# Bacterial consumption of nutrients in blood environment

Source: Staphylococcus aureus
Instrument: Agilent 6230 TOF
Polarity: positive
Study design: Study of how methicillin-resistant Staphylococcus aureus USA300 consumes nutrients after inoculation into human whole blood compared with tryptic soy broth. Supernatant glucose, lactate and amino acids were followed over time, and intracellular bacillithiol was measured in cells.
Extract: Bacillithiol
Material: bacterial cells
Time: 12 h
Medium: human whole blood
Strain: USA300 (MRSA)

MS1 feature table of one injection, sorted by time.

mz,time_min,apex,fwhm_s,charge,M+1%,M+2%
241.114,0.88,1.1e4,8,-,-,-
232.032,0.88,1.0e4,10,-,-,-
607.351,0.88,1.0e4,7,-,-,-
394.251,0.89,1.2e4,30,-,-,-
483.283,0.89,1.2e4,17,-,-,-
667.693,0.89,9.2e3,15,-,-,-
644.558,0.91,1.2e4,8,-,-,-
174.139,0.91,1.1e4,5,-,-,-
123.090,0.93,2.8e4,5,-,-,-
539.354,0.93,1.8e4,9,-,-,-
745.601,0.93,1.5e4,11,1,57,-
881.278,0.93,1.5e4,15,-,-,-
881.357,0.93,1.3e4,16,-,-,-
235.152,0.94,1.0e4,8,-,-,-
558.078,0.94,7.9e3,39,-,-,-
518.348,0.98,4.7e4,11,-,-,-
179.160,0.98,1.6e4,11,-,-,-
91.075,0.98,9.0e3,10,-,-,-
718.352,0.99,4.8e4,16,-,-,-
505.340,0.99,3.6e4,6,-,-,-
519.360,0.99,3.3e4,9,-,-,-
538.386,0.99,3.0e4,10,-,-,-
426.199,0.99,2.5e4,4,-,-,-
528.328,0.99,1.7e4,5,-,-,-
525.265,0.99,1.7e4,11,-,-,-
467.236,0.99,1.6e4,11,-,-,-
350.151,0.99,1.2e4,39,-,-,-
175.038,0.99,1.1e4,10,-,-,-
285.102,0.99,1.0e4,13,-,-,-
696.348,1.01,5.0e4,5,1,59,-
423.234,1.01,3.8e4,6,-,-,-
660.312,1.01,3.1e4,17,1,36,-
695.353,1.01,3.0e4,5,-,-,-
407.334,1.01,2.8e4,17,-,-,-
766.465,1.01,2.7e4,5,1,55,-
174.136,1.01,2.6e4,8,-,-,-
403.243,1.01,2.4e4,8,-,-,-
701.342,1.01,2.1e4,4,-,-,-
509.403,1.01,1.8e4,6,-,-,-
654.339,1.01,1.7e4,6,-,-,-
448.347,1.01,1.4e4,6,-,-,-
796.533,1.03,3.6e4,6,1,61,-
465.375,1.03,3.1e4,10,-,-,-
563.425,1.03,2.8e4,5,-,-,-
561.404,1.03,2.1e4,5,-,-,-
638.329,1.03,1.9e4,6,-,-,-
485.312,1.03,1.8e4,6,-,-,-
270.109,1.03,1.7e4,16,-,-,-
615.469,1.03,1.2e4,5,-,-,-
394.294,1.04,4.9e4,4,-,-,-
422.222,1.04,4.7e4,6,-,-,-
459.312,1.04,3.8e4,11,-,-,-
309.097,1.04,3.8e4,5,-,-,-
281.254,1.04,3.8e4,7,-,-,-
306.256,1.04,3.6e4,8,-,-,-
517.360,1.04,3.2e4,8,-,-,-
421.354,1.04,3.0e4,12,-,-,-
361.237,1.04,2.9e4,11,-,-,-
219.179,1.04,2.9e4,6,-,-,-
531.377,1.04,2.8e4,6,-,-,-
299.261,1.04,2.7e4,8,-,-,-
327.013,1.04,2.5e4,5,-,-,-
329.010,1.04,2.5e4,5,-,-,-
419.321,1.04,2.2e4,6,-,-,-
602.471,1.04,2.1e4,7,-,-,-
464.359,1.04,2.0e4,6,-,-,-
378.329,1.04,1.5e4,12,-,-,-
280.261,1.06,4.0e4,6,-,-,-
255.200,1.06,3.9e4,6,-,-,-
422.308,1.06,3.7e4,5,-,-,-
200.183,1.06,3.4e4,10,-,-,-
239.232,1.06,3.4e4,6,-,-,-
333.301,1.06,3.3e4,10,-,-,-
463.374,1.06,3.1e4,6,-,-,-
743.461,1.06,2.6e4,6,-,-,-
409.327,1.06,2.5e4,6,-,-,-
175.118,1.06,2.5e4,5,-,-,-
276.201,1.06,2.0e4,7,-,-,-
207.167,1.06,1.9e4,8,-,-,-
71.084,1.06,1.7e4,6,-,-,-
310.215,1.06,1.6e4,5,-,-,-
266.287,1.08,4.4e4,8,-,-,-
261.242,1.08,4.2e4,5,-,-,-
269.208,1.08,4.1e4,4,-,-,-
269.172,1.08,4.1e4,4,-,-,-
211.180,1.08,3.7e4,6,-,-,-
291.222,1.08,3.6e4,6,-,-,-
253.290,1.08,3.4e4,6,-,-,-
285.239,1.08,3.1e4,8,-,-,-
376.261,1.08,3.0e4,7,-,-,-
185.119,1.08,2.6e4,11,-,-,-
244.205,1.08,1.5e4,4,-,-,-
398.249,1.09,5.0e4,4,-,-,-
177.057,1.09,4.8e4,6,-,-,-
275.254,1.09,4.1e4,6,-,-,-
215.160,1.09,3.4e4,7,-,-,-
169.122,1.09,3.4e4,9,-,-,-
376.317,1.09,2.6e4,8,-,-,-
196.111,1.09,2.4e4,7,-,-,-
193.154,1.09,2.3e4,23,-,-,-
205.196,1.09,2.1e4,6,-,-,-
231.167,1.09,1.4e4,4,-,-,-
169.157,1.11,3.4e4,9,-,-,-
354.337,1.11,2.6e4,9,-,-,-
446.266,1.11,2.5e4,7,-,-,-
528.408,1.11,2.3e4,23,-,-,-
169.087,1.11,2.3e4,16,-,-,-
337.221,1.11,2.2e4,7,-,-,-
151.119,1.11,1.6e4,7,-,-,-
185.153,1.13,3.6e4,9,-,-,-
767.443,1.13,3.4e4,4,-,-,-
479.216,1.13,3.2e4,8,-,-,-
439.215,1.13,2.4e4,5,-,-,-
326.310,1.13,2.1e4,6,-,-,-
164.112,1.13,1.9e4,5,-,-,-
599.264,1.13,1.6e4,6,-,-,-
337.324,1.13,1.6e4,6,-,-,-
331.127,1.14,4.3e4,4,-,-,-
269.137,1.14,4.3e4,6,-,-,-
517.349,1.14,3.9e4,7,-,-,-
378.205,1.14,3.8e4,17,-,-,-
351.216,1.14,3.6e4,6,-,-,-
357.261,1.14,3.2e4,6,-,-,-
229.199,1.14,3.1e4,5,-,-,-
300.292,1.14,2.1e4,4,-,-,-
372.347,1.14,1.8e4,7,-,-,-
501.353,1.14,1.8e4,12,-,-,-
507.230,1.14,1.6e4,5,-,-,-
110.097,1.16,4.8e4,7,-,-,-
208.104,1.16,3.9e4,4,-,-,-
349.176,1.16,3.6e4,7,-,-,-
155.109,1.16,3.4e4,10,-,-,-
202.148,1.16,3.3e4,8,-,-,-
125.096,1.16,3.3e4,8,-,-,-
485.093,1.16,3.0e4,4,-,-,-
167.144,1.16,3.0e4,11,-,-,-
170.154,1.16,2.9e4,10,-,-,-
141.128,1.16,2.8e4,10,-,-,-
98.095,1.16,2.7e4,23,-,-,-
155.141,1.16,2.5e4,7,-,-,-
141.092,1.16,2.3e4,9,-,-,-
380.340,1.16,2.1e4,12,-,-,-
435.230,1.16,2.1e4,6,-,-,-
395.356,1.16,1.6e4,8,-,-,-
233.176,1.16,1.5e4,9,-,-,-
136.073,1.16,1.3e4,10,-,-,-
481.232,1.18,3.2e4,6,-,-,-
174.024,1.18,2.6e4,7,-,-,-
230.184,1.18,2.4e4,8,-,-,-
452.198,1.18,2.0e4,5,-,-,-
532.419,1.18,1.9e4,9,-,-,-
344.234,1.18,1.8e4,9,-,-,-
408.297,1.18,1.8e4,5,-,-,-
184.078,1.18,1.7e4,4,-,-,-
768.162,1.18,1.3e4,15,-,-,-
362.258,1.19,4.8e4,6,-,-,-
429.318,1.19,4.4e4,5,-,-,-
371.130,1.19,3.9e4,5,-,-,-
347.166,1.19,3.4e4,7,-,-,-
198.073,1.19,2.7e4,8,-,-,-
482.404,1.19,2.5e4,17,-,-,-
388.241,1.19,2.3e4,8,-,-,-
497.285,1.19,1.8e4,8,-,-,-
468.394,1.19,1.7e4,5,-,-,-
726.465,1.19,1.6e4,20,-,-,-
448.270,1.19,1.6e4,7,-,-,-
485.266,1.19,1.6e4,36,-,-,-
681.470,1.19,1.4e4,8,-,-,-
541.242,1.19,1.4e4,22,-,-,-
826.221,1.19,1.4e4,16,-,-,-
434.327,1.19,1.3e4,8,-,-,-
206.060,1.21,3.7e4,5,-,-,-
687.316,1.21,3.6e4,7,-,-,-
234.086,1.21,3.6e4,8,-,-,-
488.283,1.21,3.5e4,5,-,-,-
472.309,1.21,3.3e4,7,-,-,-
473.341,1.21,3.1e4,7,-,-,-
487.359,1.21,2.8e4,10,-,-,-
633.261,1.21,2.8e4,6,-,-,-
418.167,1.21,2.5e4,6,-,-,-
526.433,1.21,2.2e4,9,-,-,-
531.387,1.21,2.1e4,11,-,-,-
517.364,1.21,2.0e4,6,-,-,-
474.365,1.21,2.0e4,4,-,-,-
570.453,1.21,1.7e4,6,-,-,-
703.292,1.21,1.6e4,5,-,-,-
512.420,1.21,1.5e4,5,-,-,-
110.060,1.21,1.4e4,10,-,-,-
596.377,1.21,1.3e4,28,-,-,-
496.307,1.23,4.4e4,45,-,-,-
482.280,1.23,4.0e4,27,-,-,-
255.163,1.23,3.3e4,5,-,-,-
461.287,1.23,3.0e4,12,-,-,-
359.210,1.23,2.8e4,11,-,-,-
596.276,1.23,2.3e4,25,-,-,-
571.485,1.23,2.1e4,10,-,-,-
519.329,1.23,1.9e4,7,-,-,-
575.415,1.23,1.9e4,5,-,-,-
561.393,1.23,1.7e4,6,-,-,-
418.254,1.23,1.6e4,4,-,-,-
540.215,1.23,1.6e4,21,-,-,-
400.324,1.23,1.6e4,4,-,-,-
598.276,1.23,1.5e4,21,-,-,-
614.487,1.23,1.5e4,7,-,-,-
187.225,1.23,1.4e4,7,-,-,-
206.146,1.23,1.3e4,10,-,-,-
403.236,1.24,3.6e4,11,-,-,-
256.293,1.24,1.3e4,11,-,-,-
456.110,1.26,4.6e4,6,-,-,-
210.118,1.26,4.2e4,9,-,-,-
287.223,1.26,3.8e4,8,-,-,-
193.101,1.26,2.8e4,6,-,-,-
252.977,1.26,1.8e4,7,-,-,-
815.696,1.26,1.4e4,9,-,-,-
169.105,1.26,1.3e4,6,-,-,-
440.137,1.28,3.9e4,6,-,-,-
199.135,1.28,3.9e4,7,-,-,-
224.189,1.28,3.4e4,7,-,-,-
197.117,1.28,2.7e4,7,-,-,-
532.435,1.28,2.3e4,5,-,-,-
181.117,1.28,2.2e4,6,-,-,-
214.115,1.28,2.0e4,7,-,-,-
140.032,1.28,2.0e4,15,-,-,-
168.126,1.28,1.7e4,7,-,-,-
123.015,1.28,1.6e4,19,-,-,-
397.214,1.28,1.2e4,9,-,-,-
259.192,1.28,1.1e4,11,-,-,-
149.082,1.29,3.1e4,8,-,-,-
329.187,1.29,3.1e4,7,-,-,-
200.096,1.29,3.0e4,8,-,-,-
157.127,1.29,2.8e4,18,-,-,-
217.108,1.29,2.7e4,10,-,-,-
227.172,1.29,2.5e4,6,-,-,-
280.154,1.29,2.1e4,15,-,-,-
185.116,1.29,1.8e4,7,-,-,-
283.141,1.29,1.8e4,5,-,-,-
164.139,1.29,1.7e4,13,-,-,-
308.146,1.29,1.5e4,8,-,-,-
542.205,1.29,1.5e4,11,-,-,-
90.088,1.29,1.4e4,6,-,-,-
247.143,1.29,1.3e4,6,-,-,-
269.254,1.29,1.2e4,6,-,-,-
587.279,1.29,1.1e4,32,-,-,-
466.331,1.29,1.1e4,4,-,-,-
401.199,1.31,4.8e4,10,1,28,-
177.149,1.31,3.8e4,52,-,-,-
161.133,1.31,2.9e4,55,-,-,-
99.082,1.31,2.7e4,8,-,-,-
267.258,1.31,2.7e4,8,-,-,-
243.145,1.31,2.6e4,8,-,-,-
87.089,1.31,2.4e4,20,-,-,-
289.228,1.31,2.1e4,11,-,-,-
230.153,1.31,2.0e4,6,-,-,-
336.321,1.31,1.9e4,14,-,-,-
540.349,1.31,1.5e4,9,-,-,-
186.144,1.31,1.4e4,7,-,-,-
151.115,1.31,1.3e4,11,-,-,-
277.137,1.31,1.3e4,5,-,-,-
152.144,1.33,3.1e4,12,-,-,-
70.066,1.33,2.9e4,56,-,-,-
221.130,1.33,2.8e4,7,-,-,-
306.102,1.33,2.5e4,13,-,-,-
539.373,1.33,2.5e4,4,-,-,-
515.420,1.33,2.2e4,11,-,-,-
467.173,1.33,2.1e4,11,-,-,-
483.157,1.33,1.8e4,5,-,-,-
660.313,1.33,1.7e4,8,-,-,-
156.139,1.33,1.7e4,8,-,-,-
410.192,1.33,1.7e4,11,-,-,-
104.104,1.33,1.5e4,7,-,-,-
599.444,1.33,1.3e4,4,-,-,-
445.197,1.33,1.3e4,5,-,-,-
679.456,1.33,1.2e4,6,-,-,-
1084.466,1.33,9.8e3,11,-,-,-
179.094,1.34,4.1e4,15,-,-,-
541.398,1.34,3.8e4,8,-,-,-
90.060,1.34,3.2e4,25,-,-,-
258.082,1.34,2.5e4,7,-,-,-
144.119,1.34,2.3e4,16,-,-,-
560.522,1.34,2.0e4,11,-,-,-
621.419,1.34,2.0e4,8,-,-,-
558.426,1.34,2.0e4,13,-,-,-
411.195,1.34,1.9e4,5,-,-,-
501.374,1.34,1.6e4,7,-,-,-
326.124,1.34,1.3e4,4,-,-,-
453.207,1.34,1.3e4,5,-,-,-
657.488,1.34,1.2e4,4,-,-,-
280.263,1.34,1.0e4,6,-,-,-
500.383,1.36,3.9e4,15,-,-,-
258.085,1.36,2.8e4,11,-,-,-
701.406,1.36,2.3e4,12,-,-,-
579.359,1.36,2.3e4,14,-,-,-
522.317,1.36,2.0e4,10,-,-,-
576.496,1.36,1.8e4,20,-,-,-
141.122,1.36,1.1e4,6,-,-,-
299.087,1.38,4.7e4,4,-,-,-
422.307,1.38,3.1e4,19,-,-,-
193.044,1.38,2.5e4,5,-,-,-
464.278,1.38,2.3e4,5,-,-,-
424.287,1.38,1.7e4,15,-,-,-
341.019,1.38,1.3e4,4,-,-,-
631.479,1.38,1.0e4,4,-,-,-
580.345,1.38,9.7e3,8,-,-,-
783.179,1.39,5.0e4,4,1,51,-
688.117,1.41,3.5e4,8,-,-,-
672.186,1.41,2.7e4,7,-,-,-
879.642,1.41,2.5e4,16,1,63,-
286.160,1.41,1.9e4,11,-,-,-
191.119,1.41,1.4e4,10,-,-,-
86.061,1.41,1.3e4,9,-,-,-
173.094,1.43,4.9e4,8,-,-,-
968.290,1.43,1.4e4,5,-,-,-
712.096,1.43,1.2e4,5,-,-,-
142.121,1.43,1.1e4,13,-,-,-
148.098,1.44,5.0e4,8,-,-,-
666.688,1.44,2.9e4,11,1,52,-
199.181,1.44,2.6e4,28,-,-,-
216.198,1.44,2.0e4,9,-,-,-
835.287,1.44,1.9e4,8,-,-,-
429.318,1.44,1.7e4,7,-,-,-
1024.352,1.44,1.6e4,9,1,67,-
377.330,1.44,1.5e4,11,-,-,-
459.319,1.44,1.5e4,6,-,-,-
213.145,1.44,1.4e4,5,-,-,-
660.302,1.44,1.2e4,6,-,-,-
411.191,1.44,1.1e4,4,-,-,-
149.120,1.46,4.6e4,20,-,-,-
134.081,1.46,4.1e4,12,-,-,-
769.168,1.46,2.8e4,7,-,-,-
53.003,1.46,1.8e4,53,-,-,-
218.156,1.46,1.7e4,13,-,-,-
76.046,1.46,1.7e4,27,-,-,-
540.336,1.46,1.4e4,6,-,-,-
444.343,1.46,1.4e4,27,-,-,-
159.153,1.46,1.3e4,4,-,-,-
279.212,1.46,1.3e4,4,-,-,-
713.095,1.46,1.2e4,11,-,-,-
837.342,1.46,1.2e4,11,-,-,-
526.434,1.46,1.1e4,4,-,-,-
585.275,1.46,1.1e4,7,-,-,-
115.113,1.48,3.2e4,9,-,-,-
385.291,1.48,1.9e4,6,-,-,-
378.203,1.48,1.9e4,12,-,-,-
90.086,1.48,1.5e4,23,-,-,-
401.128,1.48,1.3e4,7,-,-,-
430.248,1.48,1.0e4,19,-,-,-
385.350,1.48,1.0e4,6,-,-,-
198.136,1.49,2.7e4,5,-,-,-
640.585,1.49,1.9e4,8,-,-,-
473.344,1.49,1.4e4,7,-,-,-
547.369,1.49,1.3e4,7,-,-,-
591.397,1.49,1.3e4,5,-,-,-
561.394,1.49,1.1e4,4,-,-,-
142.118,1.49,1.0e4,6,-,-,-
212.148,1.51,4.3e4,10,-,-,-
179.123,1.51,3.1e4,8,-,-,-
110.096,1.51,3.1e4,13,-,-,-
87.084,1.51,2.7e4,6,-,-,-
366.063,1.51,2.4e4,5,-,-,-
288.291,1.51,2.0e4,28,-,-,-
501.382,1.51,1.8e4,9,-,-,-
465.270,1.51,1.6e4,4,-,-,-
228.268,1.51,1.5e4,26,-,-,-
201.131,1.51,1.4e4,6,-,-,-
151.117,1.51,1.3e4,11,-,-,-
341.233,1.51,1.2e4,6,-,-,-
289.218,1.51,1.0e4,9,-,-,-
259.099,1.53,4.9e4,7,-,-,-
132.062,1.53,4.8e4,5,-,-,-
660.225,1.53,4.4e4,5,-,-,-
842.276,1.53,4.3e4,4,-,-,-
953.509,1.53,4.2e4,6,1,64,-
858.301,1.53,3.9e4,5,1,58,-
262.183,1.53,3.2e4,40,-,-,-
218.106,1.53,2.9e4,7,-,-,-
289.147,1.53,2.8e4,12,-,-,-
785.252,1.53,2.6e4,6,-,-,-
270.319,1.53,2.6e4,7,-,-,-
182.192,1.53,2.5e4,31,-,-,-
326.258,1.53,2.5e4,14,-,-,-
310.233,1.53,2.5e4,4,-,-,-
438.382,1.53,2.5e4,20,-,-,-
302.161,1.53,2.3e4,13,-,-,-
1074.469,1.53,2.2e4,11,1,73,-
786.271,1.53,2.2e4,5,-,-,-
830.314,1.53,2.1e4,4,-,-,-
774.244,1.53,2.0e4,4,-,-,-
296.140,1.53,1.8e4,7,-,-,-
458.385,1.53,1.7e4,18,-,-,-
196.099,1.53,1.6e4,5,-,-,-
200.239,1.53,1.5e4,28,-,-,-
191.113,1.53,1.5e4,5,-,-,-
292.166,1.53,1.3e4,6,-,-,-
527.854,1.53,1.3e4,5,-,-,-
467.116,1.54,4.8e4,7,-,-,-
796.243,1.54,3.5e4,4,-,-,-
812.299,1.54,3.3e4,12,1,59,-
736.141,1.54,3.1e4,6,-,-,-
319.171,1.54,2.9e4,13,-,-,-
800.300,1.54,2.6e4,5,-,-,-
